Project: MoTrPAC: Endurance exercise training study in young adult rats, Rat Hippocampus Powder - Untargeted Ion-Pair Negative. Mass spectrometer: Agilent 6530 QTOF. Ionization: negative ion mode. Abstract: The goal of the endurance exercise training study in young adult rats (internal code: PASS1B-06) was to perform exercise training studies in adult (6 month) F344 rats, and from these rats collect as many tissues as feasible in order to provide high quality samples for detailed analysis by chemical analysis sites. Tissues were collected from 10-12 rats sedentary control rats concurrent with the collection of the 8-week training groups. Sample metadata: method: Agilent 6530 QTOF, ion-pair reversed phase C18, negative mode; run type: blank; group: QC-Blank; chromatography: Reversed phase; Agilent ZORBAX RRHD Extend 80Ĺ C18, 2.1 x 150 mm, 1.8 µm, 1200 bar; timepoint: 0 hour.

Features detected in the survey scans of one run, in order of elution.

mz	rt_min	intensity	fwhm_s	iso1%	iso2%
618.921	3.41	1.1e3	30	-	-
536.913	3.41	9.4e2	9	-	-
662.987	3.41	9.3e2	23	-	-
705.890	3.41	8.6e2	7	-	-
532.979	3.41	8.0e2	7	-	-
452.911	3.41	8.0e2	7	-	-
629.921	3.41	7.8e2	21	-	-
622.907	3.41	6.8e2	7	-	-
610.910	3.43	1.3e3	39	-	-
531.978	3.43	8.8e2	29	-	-
594.929	3.43	8.2e2	5	-	-
410.938	3.43	7.8e2	15	-	-
505.867	3.43	7.7e2	6	-	-
680.894	3.43	7.6e2	8	-	-
583.851	3.43	7.5e2	6	-	-
623.881	3.43	7.2e2	10	-	-
605.909	3.45	1.2e3	27	-	-
718.913	3.45	7.8e2	14	-	-
667.857	3.45	7.3e2	5	-	-
614.920	3.46	1.3e3	22	-	-
736.894	3.46	1.0e3	10	-	-
649.885	3.46	7.9e2	12	-	-
829.860	3.48	7.8e2	8	-	-
545.014	3.48	7.6e2	4	-	-
199.851	3.50	1.1e3	37	-	-
628.867	3.50	1.0e3	11	-	-
570.919	3.50	8.4e2	5	-	-
390.964	3.50	6.9e2	10	-	-
552.885	3.51	1.4e3	12	-	-
494.934	3.51	1.2e3	14	-	-
550.952	3.51	9.5e2	11	-	-
562.980	3.51	9.0e2	8	-	-
758.933	3.51	7.4e2	10	-	-
752.900	3.53	9.8e2	16	-	-
751.877	3.53	7.2e2	12	-	-
632.953	3.55	1.1e3	18	-	-
656.949	3.55	9.1e2	11	-	-
102.976	3.55	8.3e2	14	-	-
749.857	3.55	7.1e2	8	-	-
598.957	3.56	1.8e3	16	-	-
492.938	3.56	1.1e3	11	-	-
767.833	3.56	8.0e2	14	-	-
655.909	3.56	7.2e2	15	-	-
689.903	3.58	1.2e3	11	-	-
587.001	3.58	1.1e3	10	-	-
634.881	3.58	1.0e3	20	-	-
502.940	3.58	8.3e2	15	-	-
767.811	3.58	7.6e2	9	-	-
560.888	3.58	7.2e2	13	-	-
316.978	3.60	1.2e3	26	-	-
568.924	3.60	9.8e2	12	-	-
536.916	3.60	9.4e2	11	-	-
556.870	3.60	9.3e2	8	-	-
614.907	3.60	8.9e2	9	-	-
732.918	3.60	8.9e2	9	-	-
788.876	3.60	8.1e2	8	-	-
811.901	3.61	9.8e2	23	-	-
201.958	3.61	9.8e2	19	-	-
412.932	3.61	8.4e2	13	-	-
716.927	3.61	8.2e2	9	-	-
798.926	3.61	7.1e2	7	-	-
482.977	3.61	6.9e2	10	-	-
783.866	3.61	6.8e2	10	-	-
291.988	3.63	1.2e3	32	-	-
605.905	3.63	1.1e3	6	-	-
491.963	3.63	1.1e3	21	-	-
583.850	3.63	9.9e2	7	-	-
522.973	3.63	9.9e2	12	-	-
711.915	3.63	9.5e2	9	-	-
774.921	3.63	9.1e2	28	72	-
587.937	3.63	8.7e2	14	-	-
707.881	3.63	8.2e2	14	-	-
663.860	3.63	7.0e2	24	-	-
527.926	3.64	8.8e2	11	-	-
394.960	3.64	8.6e2	20	-	-
554.870	3.64	8.4e2	21	-	-
698.925	3.64	8.4e2	18	-	-
604.971	3.64	8.2e2	15	-	-
756.944	3.64	8.0e2	8	-	-
575.938	3.64	7.6e2	13	-	-
722.881	3.64	7.6e2	18	-	-
824.804	3.64	7.2e2	9	-	-
814.926	3.64	7.1e2	11	-	-
793.919	3.66	8.9e2	7	-	-
769.914	3.66	8.7e2	12	-	-
489.905	3.66	8.6e2	9	-	-
655.969	3.66	7.9e2	43	-	-
807.821	3.66	7.8e2	6	-	-
608.913	3.68	9.4e2	10	-	-
744.911	3.68	9.0e2	7	-	-
586.936	3.68	7.2e2	21	-	-
704.904	3.69	7.5e2	7	-	-
650.920	3.69	6.8e2	8	-	-
526.899	3.69	6.7e2	10	-	-
656.936	3.71	8.7e2	15	-	-
734.923	3.71	7.5e2	8	-	-
733.919	3.71	7.3e2	10	-	-
132.922	3.73	7.2e2	13	-	-
130.944	3.74	2.0e3	12	-	-
482.981	3.76	9.0e2	14	-	-
690.909	3.76	6.8e2	8	-	-
749.862	3.79	9.5e2	6	-	-
517.963	3.81	8.4e2	15	-	-
750.909	3.81	6.8e2	10	-	-
494.935	3.83	8.5e2	5	-	-
712.885	3.83	7.4e2	13	-	-
422.931	3.83	6.6e2	16	-	-
492.945	3.84	1.2e3	38	-	-
665.871	3.84	1.0e3	5	-	-
550.888	3.84	9.9e2	25	-	-
673.939	3.84	7.1e2	11	-	-
591.938	3.86	8.1e2	14	-	-
787.904	3.86	7.6e2	12	-	-
691.934	3.86	7.6e2	6	-	-
640.966	3.86	7.4e2	7	-	-
858.908	3.86	7.4e2	12	-	-
676.933	3.86	6.7e2	8	-	-
518.951	3.88	1.0e3	11	-	-
749.927	3.88	9.0e2	22	-	-
613.910	3.88	8.5e2	28	-	-
745.852	3.88	8.1e2	7	-	-
708.875	3.88	7.9e2	17	-	-
627.868	3.88	7.7e2	9	-	-
554.878	3.88	6.9e2	17	-	-
630.867	3.88	6.7e2	8	-	-
410.937	3.89	1.3e3	23	-	-
525.901	3.89	9.9e2	31	-	-
674.946	3.89	9.5e2	10	-	-
658.950	3.89	9.1e2	10	-	-
707.870	3.89	8.6e2	18	-	-
614.910	3.89	8.5e2	7	-	-
635.941	3.89	8.1e2	38	-	-
634.926	3.89	6.7e2	12	-	-
618.922	3.91	1.1e3	17	-	-
613.978	3.91	7.7e2	4	-	-
774.918	3.91	7.6e2	10	-	-
723.881	3.91	7.6e2	13	-	-
603.808	3.91	6.8e2	8	-	-
609.922	3.93	1.0e3	19	-	-
667.929	3.93	9.9e2	10	-	-
558.954	3.93	8.0e2	8	-	-
776.907	3.93	7.9e2	8	-	-
678.831	3.93	7.2e2	12	-	-
648.827	3.93	6.8e2	17	-	-
705.883	3.94	1.1e3	10	-	-
829.878	3.94	1.0e3	6	-	-
532.923	3.94	1.0e3	17	-	-
550.952	3.94	8.5e2	13	-	-
793.930	3.94	8.1e2	12	-	-
232.975	3.94	7.2e2	13	-	-
767.901	3.94	6.8e2	9	-	-
484.906	3.96	1.1e3	14	-	-
694.914	3.96	9.6e2	20	-	-
616.921	3.96	9.2e2	8	-	-
734.897	3.96	8.9e2	9	-	-
589.864	3.96	8.7e2	10	-	-
662.985	3.96	8.3e2	5	-	-
632.881	3.98	9.9e2	9	-	-
600.952	3.98	9.8e2	22	-	-
955.969	3.98	7.4e2	27	-	-
553.942	3.99	7.9e2	8	-	-
491.965	3.99	7.2e2	7	-	-
663.867	3.99	6.9e2	8	-	-
710.879	4.01	9.8e2	10	-	-
711.925	4.01	8.8e2	11	-	-
731.894	4.01	7.0e2	7	-	-
134.895	4.03	1.8e3	19	-	-
650.924	4.03	1.2e3	12	-	-
767.814	4.03	7.4e2	14	-	-
530.917	4.03	6.9e2	9	-	-
413.984	4.04	8.5e2	7	-	-
652.924	4.04	8.1e2	9	-	-
796.798	4.04	7.3e2	7	-	-
605.793	4.04	7.2e2	10	-	-
374.991	4.06	1.6e3	19	-	-
607.902	4.06	1.2e3	26	-	-
656.951	4.06	1.2e3	7	-	-
732.930	4.06	1.1e3	33	-	-
558.965	4.06	1.1e3	24	-	-
704.906	4.06	1.0e3	12	-	-
669.925	4.06	8.3e2	11	-	-
527.927	4.06	8.3e2	11	-	-
649.884	4.06	7.8e2	16	-	-
449.914	4.08	1.2e3	10	-	-
696.921	4.08	8.4e2	8	-	-
616.937	4.09	9.2e2	8	-	-
568.924	4.09	7.8e2	42	-	-
575.947	4.09	7.7e2	9	-	-
608.904	4.09	7.4e2	12	-	-
613.982	4.09	7.3e2	7	-	-
747.857	4.11	1.0e3	22	-	-
614.920	4.11	1.0e3	32	-	-
462.926	4.11	8.7e2	20	-	-
712.878	4.11	8.1e2	6	-	-
665.860	4.13	1.1e3	36	-	-
583.855	4.13	9.3e2	10	-	-
720.972	4.13	8.1e2	12	-	-
786.912	4.13	7.8e2	16	-	-
658.937	4.14	1.0e3	9	-	-
663.854	4.14	9.9e2	6	-	-
